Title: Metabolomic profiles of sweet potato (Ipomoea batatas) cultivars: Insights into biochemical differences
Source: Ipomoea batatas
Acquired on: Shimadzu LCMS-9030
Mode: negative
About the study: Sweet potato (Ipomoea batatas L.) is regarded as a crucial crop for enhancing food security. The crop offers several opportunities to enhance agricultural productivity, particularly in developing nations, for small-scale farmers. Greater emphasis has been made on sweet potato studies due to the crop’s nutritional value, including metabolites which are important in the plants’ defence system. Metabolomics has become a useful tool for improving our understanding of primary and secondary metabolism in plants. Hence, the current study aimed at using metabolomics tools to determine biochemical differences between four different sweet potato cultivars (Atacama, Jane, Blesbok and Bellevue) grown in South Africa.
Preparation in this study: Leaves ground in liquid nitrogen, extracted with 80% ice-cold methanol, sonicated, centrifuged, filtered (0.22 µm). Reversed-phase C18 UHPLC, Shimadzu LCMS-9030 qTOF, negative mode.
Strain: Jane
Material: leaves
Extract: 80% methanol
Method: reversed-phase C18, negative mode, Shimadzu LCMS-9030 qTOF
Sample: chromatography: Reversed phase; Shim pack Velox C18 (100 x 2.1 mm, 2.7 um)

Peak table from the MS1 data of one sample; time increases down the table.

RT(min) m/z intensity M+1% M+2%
4.41 789.3006 1.4e3 - -
4.41 499.2194 2.2e3 - -
4.41 469.2289 1.7e3 - -
4.41 413.2190 1.5e3 - -
4.41 639.2129 1.5e3 - -
4.41 657.3129 1.4e3 - -
4.41 511.2249 1.3e3 - -
4.42 515.2485 2.4e3 - -
4.42 633.2104 2.0e3 - -
4.42 897.1909 2.0e3 50 -
4.42 451.2100 1.7e3 - -
4.42 665.4127 1.6e3 - -
4.42 341.0669 1.5e3 - -
4.42 415.1037 1.3e3 - -
4.42 758.2776 1.7e3 - -
4.43 407.1387 3.6e3 - -
4.43 379.0605 1.3e3 - -
4.43 757.2741 3.4e3 - -
4.43 713.2850 1.9e3 64 -
4.43 469.1181 1.8e3 38 -
4.43 533.2405 1.2e3 - -
4.43 719.2923 1.2e3 - -
4.44 281.1065 1.5e3 - -
4.44 721.3151 1.5e3 - -
4.44 643.2780 1.3e3 - -
4.44 575.3090 1.2e3 - -
4.44 929.4631 1.1e3 - -
4.44 503.0997 2.1e3 44 -
4.44 309.0405 1.9e3 - -
4.44 401.0882 1.8e3 26 -
4.44 458.2763 1.4e3 - -
4.44 653.1910 1.2e3 - -
4.44 671.2368 1.3e3 - -
4.45 415.1631 2.1e3 - -
4.45 675.2688 1.3e3 - -
4.45 699.3469 1.2e3 - -
4.46 729.2786 1.6e3 - -
4.46 705.3518 1.2e3 - -
4.46 413.0884 4.0e3 - -
4.46 553.2280 3.1e3 27 -
4.46 293.1065 3.1e3 - -
4.46 425.1281 2.2e3 - -
4.46 659.3292 1.8e3 - -
4.46 557.1712 1.4e3 39 -
4.46 537.1992 2.4e3 - -
4.46 515.2557 1.7e3 - -
4.46 523.2772 1.6e3 41 -
4.46 481.2059 1.5e3 - -
4.47 357.0622 2.5e3 - -
4.47 383.1391 1.2e3 - -
4.47 583.2175 1.9e3 32 -
4.47 685.2891 1.2e3 - -
4.47 633.3030 1.2e3 - -
4.48 533.2975 2.5e3 - -
4.48 581.2254 2.0e3 - -
4.48 613.2503 1.4e3 - -
4.48 677.2827 2.5e3 - -
4.48 441.2504 1.7e3 35 -
4.48 493.2101 1.7e3 - -
4.48 569.1705 1.2e3 - -
4.48 971.4874 1.2e3 - -
4.48 671.2734 2.5e3 48 -
4.48 871.4569 1.8e3 57 -
4.48 339.1475 1.3e3 - -
4.49 491.2868 2.6e3 - -
4.49 809.3263 1.5e3 - -
4.49 419.2292 2.2e3 - -
4.49 815.3923 1.5e3 41 -
4.49 705.3518 1.2e3 - -
4.49 633.2880 1.1e3 - -
4.50 506.2697 3.2e3 30 -
4.50 499.1597 1.4e3 - -
4.50 509.2378 1.3e3 - -
4.50 803.3141 1.2e3 - -
4.50 781.3093 1.2e3 - -
4.50 749.3425 2.1e3 - -
4.50 480.2002 1.8e3 - -
4.50 425.1819 1.4e3 - -
4.50 453.0823 1.3e3 - -
4.51 390.1928 4.0e3 30 -
4.51 487.3772 1.7e3 - -
4.51 425.1791 1.3e3 - -
4.51 357.1923 1.1e3 - -
4.51 887.4279 1.7e3 56 -
4.51 559.2601 1.4e3 - -
4.51 459.2616 1.3e3 - -
4.51 453.2246 1.2e3 - -
4.52 594.2289 3.3e3 47 -
4.52 627.2593 1.3e3 - -
4.52 631.3346 1.3e3 - -
4.52 803.3722 1.6e3 - -
4.52 665.3206 1.5e3 42 -
4.52 725.3407 1.4e3 - -
4.53 423.0681 2.9e3 - -
4.53 209.0948 1.5e3 - -
4.53 905.4271 1.8e3 58 -
4.53 362.1909 1.7e3 - -
4.53 449.2766 2.3e3 - -
4.53 395.2050 1.3e3 - -
4.54 659.2365 1.5e3 54 -
